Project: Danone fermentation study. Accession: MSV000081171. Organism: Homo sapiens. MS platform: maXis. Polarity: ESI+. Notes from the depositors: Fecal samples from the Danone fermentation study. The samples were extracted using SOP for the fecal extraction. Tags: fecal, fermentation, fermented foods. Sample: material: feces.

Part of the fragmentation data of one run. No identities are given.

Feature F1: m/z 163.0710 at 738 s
163.075 = 1000, 151.039 = 80, 135.987 = 95
128.940 = 77, 119.975 = 95, 118.964 = 75
113.961 = 66, 108.952 = 60, 106.036 = 143
105.033 = 530, 84.958 = 83

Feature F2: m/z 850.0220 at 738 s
845.251 = 76, 808.998 = 305, 808.007 = 1000
807.891 = 76, 807.684 = 45, 789.973 = 54
748.744 = 56, 710.862 = 54, 709.969 = 74
695.980 = 67, 679.753 = 52, 675.971 = 125
671.591 = 52, 616.866 = 45, 592.018 = 45
568.431 = 45, 566.875 = 56, 563.972 = 48
524.648 = 45, 523.901 = 58, 481.003 = 48
365.143 = 54, 359.917 = 50, 312.811 = 63
299.931 = 87, 254.973 = 54, 247.006 = 76
246.924 = 91, 245.938 = 58, 233.077 = 93
229.929 = 54, 185.121 = 71, 175.990 = 61
173.986 = 95, 163.074 = 43, 139.925 = 54

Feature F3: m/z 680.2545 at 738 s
619.064 = 36, 617.407 = 27, 606.381 = 31
583.076 = 39, 564.861 = 27, 551.765 = 42
550.543 = 31, 546.766 = 24, 530.969 = 42
460.801 = 54, 445.871 = 49, 430.814 = 37
387.995 = 33, 367.164 = 37, 367.132 = 31
366.140 = 298, 365.192 = 37, 365.135 = 1000
340.114 = 37, 339.111 = 61, 338.110 = 33
337.107 = 303, 337.050 = 46, 285.075 = 36
243.105 = 30, 241.111 = 33, 223.066 = 48
197.014 = 39, 149.940 = 39, 147.034 = 64

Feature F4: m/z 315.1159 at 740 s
150.063 = 114, 149.060 = 1000, 105.033 = 105

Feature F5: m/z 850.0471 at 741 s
850.050 = 255, 808.998 = 160, 808.921 = 35
808.001 = 1000, 807.901 = 36, 753.592 = 30
751.970 = 31, 742.505 = 28, 732.970 = 31
722.818 = 32, 698.622 = 32, 693.992 = 32
684.474 = 30, 676.982 = 30, 675.983 = 93
661.644 = 28, 655.985 = 50, 638.128 = 42
632.878 = 52, 582.887 = 28, 543.959 = 56
538.703 = 30, 483.764 = 31, 471.960 = 38
431.953 = 48, 372.996 = 43, 365.118 = 31
359.936 = 28, 317.924 = 31, 287.998 = 28
286.015 = 47, 246.916 = 79, 245.936 = 66
217.997 = 28, 183.947 = 31, 134.115 = 35

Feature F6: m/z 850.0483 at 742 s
850.054 = 428, 810.028 = 39, 809.003 = 116
808.894 = 37, 808.137 = 68, 808.004 = 1000
788.619 = 47, 778.702 = 42, 723.927 = 50
704.888 = 39, 693.986 = 37, 675.993 = 143
656.122 = 41, 656.022 = 54, 655.861 = 59
644.698 = 39, 634.456 = 36, 583.983 = 72
560.858 = 49, 543.966 = 44, 523.941 = 59
478.045 = 52, 452.933 = 42, 411.939 = 65
392.938 = 42, 388.978 = 52, 359.945 = 42
335.949 = 39, 328.973 = 57, 261.117 = 49
248.912 = 36, 245.936 = 65, 236.967 = 57
230.032 = 37, 167.937 = 37, 105.041 = 52

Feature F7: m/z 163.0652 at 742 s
147.078 = 135, 140.037 = 263, 139.985 = 186
127.975 = 115, 116.946 = 135, 105.035 = 1000
105.011 = 244, 97.969 = 154, 90.948 = 141
80.948 = 186

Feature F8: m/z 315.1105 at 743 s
150.063 = 111, 149.060 = 1000, 105.033 = 104

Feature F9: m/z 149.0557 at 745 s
132.064 = 67, 128.021 = 90, 126.971 = 124
121.937 = 74, 105.032 = 1000

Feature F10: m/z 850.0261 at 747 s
850.038 = 140, 809.006 = 170, 807.998 = 1000
763.815 = 37, 756.695 = 35, 713.492 = 55
707.846 = 28, 675.976 = 119, 656.971 = 33
607.062 = 34, 582.879 = 38, 563.970 = 35
562.350 = 35, 543.939 = 33, 538.937 = 37
513.837 = 45, 510.783 = 34, 494.825 = 47
480.877 = 28, 469.979 = 43, 436.956 = 30
380.164 = 35, 379.963 = 52, 373.941 = 40
368.970 = 40, 348.979 = 30, 321.795 = 48
299.933 = 40, 293.934 = 28, 247.932 = 30
247.010 = 48, 245.937 = 35, 228.910 = 34
207.876 = 27, 195.865 = 31, 173.071 = 31

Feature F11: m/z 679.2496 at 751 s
676.965 = 40, 676.753 = 44, 658.469 = 31
646.017 = 44, 637.532 = 48, 637.444 = 38
615.983 = 31, 599.037 = 31, 571.362 = 32
539.014 = 35, 538.524 = 34, 518.931 = 47
513.176 = 34, 506.995 = 34, 501.876 = 32
469.350 = 44, 386.992 = 59, 386.091 = 34
367.146 = 41, 366.141 = 252, 365.136 = 1000
364.961 = 29, 338.974 = 29, 338.927 = 32
338.894 = 56, 338.113 = 142, 337.102 = 336
319.012 = 31, 306.849 = 32, 271.092 = 28
246.929 = 50, 233.072 = 59, 163.063 = 29
149.057 = 44, 105.033 = 32, 100.049 = 47

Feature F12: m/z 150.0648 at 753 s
150.063 = 1000, 128.019 = 85, 105.035 = 871
77.042 = 229

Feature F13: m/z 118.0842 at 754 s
118.086 = 1000, 89.081 = 54

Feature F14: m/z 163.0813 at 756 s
161.019 = 227, 146.938 = 143, 139.984 = 253
135.087 = 234, 121.060 = 169, 117.978 = 123
105.033 = 1000, 98.972 = 143

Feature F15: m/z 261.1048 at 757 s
237.993 = 800, 237.943 = 760, 213.944 = 1000
204.106 = 1000, 176.989 = 1000, 152.925 = 880
147.015 = 1000, 133.985 = 1000

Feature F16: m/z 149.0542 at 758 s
136.991 = 42, 132.002 = 55, 131.051 = 42
130.082 = 42, 129.958 = 34, 122.014 = 55
113.961 = 34, 105.034 = 1000, 104.009 = 40
91.053 = 37

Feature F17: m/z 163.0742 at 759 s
163.078 = 1000, 116.967 = 56, 116.948 = 49
105.033 = 639, 77.037 = 65

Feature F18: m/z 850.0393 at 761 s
850.047 = 546, 812.763 = 53, 810.000 = 66
808.990 = 205, 807.999 = 1000, 807.858 = 41
807.786 = 43, 754.831 = 52, 737.146 = 41
694.023 = 52, 690.013 = 60, 676.996 = 44
675.989 = 80, 655.924 = 44, 655.823 = 37
640.279 = 43, 623.383 = 48, 585.154 = 46
547.376 = 39, 513.787 = 37, 504.981 = 41
490.368 = 71, 482.967 = 36, 436.764 = 41
382.900 = 48, 365.136 = 36, 344.931 = 39
337.950 = 39, 337.922 = 37, 296.093 = 36
286.885 = 64, 254.972 = 37, 246.920 = 107
245.927 = 59, 241.952 = 41, 232.920 = 66

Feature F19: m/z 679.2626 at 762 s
676.255 = 48, 655.361 = 31, 648.694 = 29
634.467 = 27, 590.765 = 41, 576.072 = 34
542.666 = 29, 541.358 = 31, 539.057 = 44
506.538 = 27, 504.019 = 40, 499.964 = 56
469.148 = 27, 467.013 = 27, 420.774 = 44
419.953 = 26, 406.866 = 26, 367.149 = 109
366.779 = 30, 366.145 = 183, 366.108 = 27
365.138 = 1000, 365.083 = 34, 365.038 = 29
338.789 = 26, 338.107 = 64, 337.107 = 486
337.068 = 55, 330.358 = 48, 315.108 = 42
303.015 = 44, 273.060 = 27, 197.013 = 38
163.077 = 34, 160.990 = 41, 105.034 = 50

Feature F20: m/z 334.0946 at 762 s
330.849 = 27, 321.873 = 21, 315.123 = 22
287.080 = 20, 286.066 = 21, 282.088 = 24
268.887 = 38, 247.880 = 27, 247.050 = 26
238.917 = 24, 215.024 = 41, 204.099 = 22
198.017 = 27, 151.069 = 36, 150.064 = 183
149.059 = 1000, 148.093 = 21, 141.168 = 20
129.999 = 21, 117.069 = 24, 105.035 = 82

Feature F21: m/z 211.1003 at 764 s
206.941 = 35, 206.010 = 43, 202.008 = 29
195.172 = 21, 194.914 = 24, 193.919 = 27
193.154 = 28, 193.119 = 24, 181.034 = 21
178.065 = 39, 176.973 = 38, 175.090 = 28
171.112 = 27, 168.008 = 23, 166.170 = 24
165.087 = 32, 154.941 = 27, 150.932 = 23
150.063 = 117, 149.059 = 1000, 145.095 = 25
143.998 = 32, 138.087 = 29, 136.929 = 33
125.987 = 59, 105.033 = 481, 77.037 = 38

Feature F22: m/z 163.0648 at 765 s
160.989 = 173, 160.072 = 160, 145.107 = 70
139.979 = 73, 138.977 = 113, 129.026 = 63
127.961 = 67, 118.943 = 107, 117.986 = 70
116.979 = 130, 106.034 = 173, 105.033 = 1000

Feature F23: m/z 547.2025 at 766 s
528.010 = 46, 527.578 = 35, 527.497 = 76
526.989 = 112, 526.496 = 44, 494.940 = 30
491.441 = 45, 469.035 = 28, 461.981 = 25
455.771 = 38, 453.400 = 44, 446.164 = 24
444.480 = 39, 437.672 = 29, 418.093 = 29
395.487 = 25, 370.968 = 31, 339.133 = 25
339.099 = 25, 338.106 = 278, 337.106 = 1000
337.039 = 27, 336.871 = 24, 334.365 = 25
299.171 = 24, 247.928 = 56, 233.074 = 154
233.050 = 29, 207.051 = 24, 189.036 = 30
181.039 = 27, 163.998 = 36, 153.982 = 25
133.972 = 24, 115.958 = 42, 74.932 = 28

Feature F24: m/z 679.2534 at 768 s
616.705 = 31, 610.978 = 32, 606.944 = 29
599.948 = 29, 595.995 = 44, 593.735 = 29
575.478 = 28, 555.219 = 26, 538.415 = 28
530.947 = 31, 515.869 = 41, 513.628 = 34
484.671 = 26, 469.819 = 28, 467.050 = 38
435.823 = 35, 432.922 = 37, 398.933 = 39
392.040 = 29, 390.862 = 31, 369.123 = 26
367.146 = 64, 366.137 = 199, 365.192 = 37
365.137 = 1000, 365.068 = 38, 342.829 = 42
339.103 = 25, 338.101 = 72, 337.105 = 475
311.041 = 29, 285.070 = 48, 284.872 = 26
163.080 = 32, 149.064 = 31, 105.033 = 32

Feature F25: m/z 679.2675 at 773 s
665.190 = 21, 652.001 = 34, 637.552 = 24
627.570 = 26, 621.616 = 32, 611.669 = 29
595.813 = 24, 593.538 = 21, 589.444 = 22
586.437 = 37, 582.026 = 24, 537.006 = 29
531.018 = 30, 497.362 = 24, 475.292 = 22
449.964 = 45, 369.292 = 36, 367.154 = 52
367.129 = 55, 366.148 = 139, 365.139 = 1000
365.098 = 78, 363.062 = 29, 338.109 = 53
337.103 = 264, 336.941 = 22, 315.049 = 21
306.004 = 37, 223.063 = 33, 199.138 = 40
163.078 = 36

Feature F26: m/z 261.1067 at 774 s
261.108 = 1000, 249.073 = 95, 245.099 = 95
243.033 = 112, 238.916 = 68, 219.034 = 61
198.950 = 88, 192.935 = 92, 163.072 = 65
155.968 = 68, 141.099 = 105, 133.067 = 95
105.033 = 61

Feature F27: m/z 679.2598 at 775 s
658.047 = 71, 639.931 = 50, 634.564 = 37
623.462 = 44, 614.966 = 35, 608.837 = 50
603.285 = 44, 587.735 = 31, 578.892 = 35
549.393 = 41, 549.034 = 35, 539.154 = 31
533.260 = 31, 488.987 = 44, 478.753 = 37
445.248 = 35, 435.852 = 42, 435.819 = 46
412.934 = 46, 411.968 = 66, 368.729 = 31
367.138 = 50, 366.135 = 303, 365.132 = 1000
339.113 = 77, 338.984 = 41, 338.101 = 96
337.102 = 664, 335.236 = 42, 296.785 = 44
280.028 = 35, 223.029 = 31, 220.887 = 39
106.037 = 62

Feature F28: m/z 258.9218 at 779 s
257.247 = 729, 241.217 = 432, 237.097 = 703
236.916 = 865, 236.045 = 729, 218.933 = 487
214.988 = 487, 189.076 = 487, 185.947 = 729
183.919 = 514, 178.953 = 622, 172.954 = 487
168.971 = 838, 164.080 = 892, 162.923 = 757
160.940 = 1000, 152.960 = 784, 149.092 = 838
145.123 = 892, 137.977 = 567
